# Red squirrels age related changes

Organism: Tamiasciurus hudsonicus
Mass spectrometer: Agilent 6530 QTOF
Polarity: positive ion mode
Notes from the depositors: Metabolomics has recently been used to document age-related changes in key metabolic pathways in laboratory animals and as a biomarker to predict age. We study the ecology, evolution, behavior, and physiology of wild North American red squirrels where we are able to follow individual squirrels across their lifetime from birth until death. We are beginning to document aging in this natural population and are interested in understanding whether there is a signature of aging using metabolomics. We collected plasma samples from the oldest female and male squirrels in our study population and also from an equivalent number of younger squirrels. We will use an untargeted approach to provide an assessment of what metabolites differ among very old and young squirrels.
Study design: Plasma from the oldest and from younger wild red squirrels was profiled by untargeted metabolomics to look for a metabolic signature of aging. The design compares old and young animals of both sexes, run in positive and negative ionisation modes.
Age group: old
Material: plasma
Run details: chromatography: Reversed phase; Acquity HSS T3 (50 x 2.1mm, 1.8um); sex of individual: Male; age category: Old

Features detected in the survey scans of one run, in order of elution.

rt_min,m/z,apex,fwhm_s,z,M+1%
6.75,369.132,7.8e3,5,1,22
6.75,364.177,5.4e3,5,1,31
6.75,274.177,4.5e3,6,1,21
6.75,285.149,3.1e3,5,-,-
6.75,311.129,3.0e3,5,1,30
6.75,329.139,5.6e3,5,1,30
6.79,139.112,1.4e4,5,1,11
6.80,83.050,2.9e3,5,-,-
6.83,446.230,5.2e3,4,1,34
6.90,183.063,1.1e4,5,-,-
6.90,143.069,4.6e3,5,-,-
6.90,126.979,4.1e3,91,-,-
6.92,273.182,5.0e3,5,1,27
6.97,255.127,6.2e3,5,1,24
6.97,128.108,2.8e3,6,-,-
6.98,174.112,3.6e3,7,-,-
6.99,196.095,4.4e3,5,-,-
6.99,174.114,3.8e3,7,-,-
7.01,216.064,5.0e3,6,-,-
7.02,194.080,3.3e3,5,-,-
7.08,158.005,4.2e3,195,-,-
7.13,215.135,5.6e3,5,-,-
7.15,183.080,4.2e3,5,2,18
7.16,167.016,3.0e3,7,-,-
7.19,297.139,7.9e3,5,1,25
7.34,174.113,1.7e4,5,1,12
7.34,128.107,8.4e3,5,-,-
7.34,156.102,5.1e3,5,1,17
7.34,132.102,5.0e3,7,-,-
7.35,216.160,3.4e3,5,1,19
7.35,86.097,2.7e3,6,-,-
7.44,215.126,7.7e3,5,-,-
7.46,242.176,1.5e4,5,1,16
7.50,181.085,3.4e3,6,1,19
7.55,283.133,1.6e4,5,1,19
7.55,329.140,1.1e4,5,1,23
7.55,311.129,5.5e3,5,1,22
7.57,206.082,5.1e3,5,-,-
7.57,182.566,3.1e3,5,-,-
7.57,228.064,3.0e3,6,-,-
7.59,215.126,3.4e3,9,1,19
7.62,273.132,3.7e3,8,-,-
7.65,126.978,4.2e3,44,-,-
7.65,167.063,2.9e3,5,-,-
7.66,149.035,2.8e3,7,-,-
7.75,377.147,9.0e3,5,1,23
7.80,147.058,1.6e4,5,1,12
7.80,146.062,3.3e3,5,-,-
7.88,208.097,1.2e4,6,1,16
7.88,230.080,8.8e3,6,1,18
7.88,210.111,6.3e3,5,-,-
7.88,170.118,6.0e3,4,-,-
7.88,188.128,3.4e3,3,-,-
7.88,166.087,3.1e3,5,-,-
7.90,239.092,2.9e3,6,1,19
7.90,187.097,1.3e4,5,-,-
7.90,205.107,3.4e3,4,-,-
8.00,241.105,5.1e3,11,-,-
8.01,319.078,4.3e3,6,1,19
8.01,492.273,4.2e3,4,3,83
8.06,205.092,5.8e3,6,2,25
8.07,194.118,2.8e3,73,-,-
8.09,128.107,3.7e3,9,1,16
8.11,247.109,1.4e4,5,1,16
8.11,269.091,7.4e3,5,-,-
8.30,253.098,5.8e3,4,1,13
8.30,251.104,4.4e3,5,-,-
8.30,275.080,2.9e3,6,-,-
8.30,379.223,2.8e3,4,2,47
8.38,344.207,3.0e3,4,1,20
8.40,204.122,3.0e3,4,-,-
8.45,157.086,1.5e4,5,-,-
8.45,175.097,4.9e3,5,-,-
8.60,130.066,5.8e3,5,1,16
8.60,198.053,9.1e3,5,-,-
8.61,544.195,6.5e3,3,1,36
8.64,183.068,5.1e3,8,-,-
8.65,234.079,1.1e4,9,2,23
8.65,447.075,3.4e3,8,-,-
8.65,299.165,1.2e4,6,1,23
8.65,271.082,1.0e4,4,1,16
8.65,347.149,7.0e3,5,1,24
8.65,237.128,5.7e3,5,1,20
8.65,387.138,4.4e3,6,2,28
8.65,255.124,3.0e3,5,-,-
8.66,366.127,1.8e4,7,2,43
8.66,385.107,8.2e3,5,1,28
8.66,297.149,7.2e3,6,1,26
8.66,301.145,7.1e3,5,-,-
8.66,347.151,6.7e3,6,1,25
8.66,885.334,5.5e3,4,2,127
8.66,675.281,3.5e3,4,1,46
8.66,714.263,3.1e3,5,2,61
8.66,720.252,3.0e3,5,2,73
8.67,221.132,4.6e3,6,-,-
8.67,747.210,4.5e3,6,1,47
8.67,737.254,4.5e3,6,1,50
8.68,386.637,7.9e3,6,-,-
8.68,203.079,5.7e3,8,-,-
8.68,213.566,3.7e3,9,2,38
